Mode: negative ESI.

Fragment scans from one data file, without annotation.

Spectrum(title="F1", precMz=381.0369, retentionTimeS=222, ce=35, data=[(193.0346, 1), (196.0246, 14), (214.0349, 4), (228.9496, 3), (248.8463, 1), (258.0437, 6), (258.0611, 2), (259.0472, 5), (260.0379, 31), (260.8728, 31), (261.0424, 5), (272.9394, 1), (283.0680, 100), (284.0716, 8), (292.9112, 5), (300.8095, 2), (336.9021, 3), (363.0320, 16), (364.0021, 5)])

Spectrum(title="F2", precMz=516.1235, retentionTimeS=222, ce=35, data=[(232.8919, 2), (384.9403, 2), (396.8208, 3), (400.1335, 2), (418.1451, 100), (419.0177, 33), (419.1484, 14), (435.7599, 4)])

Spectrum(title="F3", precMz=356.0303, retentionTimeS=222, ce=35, data=[(236.8665, 2), (237.0547, 6), (238.8946, 1), (251.9030, 3), (258.0615, 100), (258.8489, 4), (259.0652, 9), (267.9340, 5), (276.8411, 2), (283.8364, 5), (311.9240, 6), (312.9571, 1), (336.9871, 2), (337.0711, 2), (337.9905, 1), (338.0183, 4)])

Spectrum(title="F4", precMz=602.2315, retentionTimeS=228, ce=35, data=[(274.8243, 1), (486.8320, 1), (503.7025, 12), (503.9962, 4), (504.7086, 7), (555.8528, 2), (556.2240, 100), (557.2275, 19)])

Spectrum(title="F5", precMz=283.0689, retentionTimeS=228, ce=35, data=[(96.9582, 11), (124.0047, 10), (146.8969, 5), (152.0262, 100), (161.9828, 25), (163.9785, 20), (168.8861, 5), (187.0025, 5), (194.9535, 5), (198.8566, 26), (198.8684, 13), (202.9210, 19), (202.9328, 8), (204.0614, 14), (204.0733, 7), (215.8777, 5), (219.8705, 4), (222.9180, 4), (236.8607, 21), (238.9207, 4), (238.9587, 12), (239.9532, 4), (239.9665, 5), (247.8320, 16), (247.8480, 8), (254.8721, 6), (254.8890, 4), (267.0911, 6)])

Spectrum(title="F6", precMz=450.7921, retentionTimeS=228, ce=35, data=[(330.8102, 100), (352.7553, 27)])

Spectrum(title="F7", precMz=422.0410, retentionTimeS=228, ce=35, data=[(193.0342, 6), (232.8735, 6), (245.0422, 8), (248.8464, 9), (272.9918, 11), (290.0869, 2), (302.0330, 8), (324.0720, 88), (325.0757, 11), (328.9793, 2), (333.0821, 2), (343.9139, 8), (350.0683, 9), (358.9405, 28), (359.9420, 86), (360.7692, 6), (360.9389, 34), (361.0446, 40), (362.0477, 8), (376.7635, 100), (377.9024, 13), (378.0126, 2), (378.9937, 6), (380.9125, 12), (403.0964, 13), (403.9923, 2), (404.9729, 2), (405.0609, 2)])

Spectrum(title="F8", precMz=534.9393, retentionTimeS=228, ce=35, data=[(216.9089, 10), (232.8738, 34), (254.8558, 5), (290.0876, 35), (291.0905, 4), (352.8231, 8), (358.0590, 15), (358.9053, 96), (359.0629, 1), (359.9083, 5), (365.1093, 2), (383.1201, 26), (397.0799, 6), (408.9056, 100), (409.9073, 2), (414.7584, 21), (414.9321, 10), (415.0412, 6), (415.0915, 96), (417.1078, 11), (436.0862, 6), (436.9146, 1), (437.9195, 4), (448.8621, 2), (516.0477, 1), (516.9868, 1), (517.0713, 4), (518.1021, 4)])

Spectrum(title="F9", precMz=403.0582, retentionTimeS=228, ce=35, data=[(283.0457, 100), (284.0231, 12), (322.8171, 1)])

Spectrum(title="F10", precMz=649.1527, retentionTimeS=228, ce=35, data=[(324.0718, 100), (325.0750, 8), (558.8772, 11), (602.3537, 2)])

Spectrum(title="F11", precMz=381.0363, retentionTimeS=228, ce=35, data=[(139.0395, 2), (171.9461, 11), (184.9536, 3), (204.9807, 5), (212.9487, 4), (217.9886, 5), (218.9964, 6), (230.9593, 11), (245.9464, 10), (248.0102, 5), (260.0231, 8), (260.8730, 38), (261.0083, 2), (261.0260, 4), (262.0751, 5), (263.9962, 3), (282.0051, 11), (283.0084, 5), (283.0680, 13), (299.9492, 4), (301.0924, 5), (304.9988, 6), (319.9858, 2), (347.0881, 3), (347.1358, 6), (360.8164, 5), (364.1155, 29), (364.1622, 100)])

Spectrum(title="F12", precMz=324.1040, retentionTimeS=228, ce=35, data=[(95.0227, 10), (99.0180, 3), (103.0133, 2), (113.0349, 100), (114.0385, 4), (117.0303, 1), (129.0315, 2), (148.0544, 6), (157.0291, 2), (175.0413, 47), (176.0449, 3), (306.0908, 10), (307.0943, 1)])
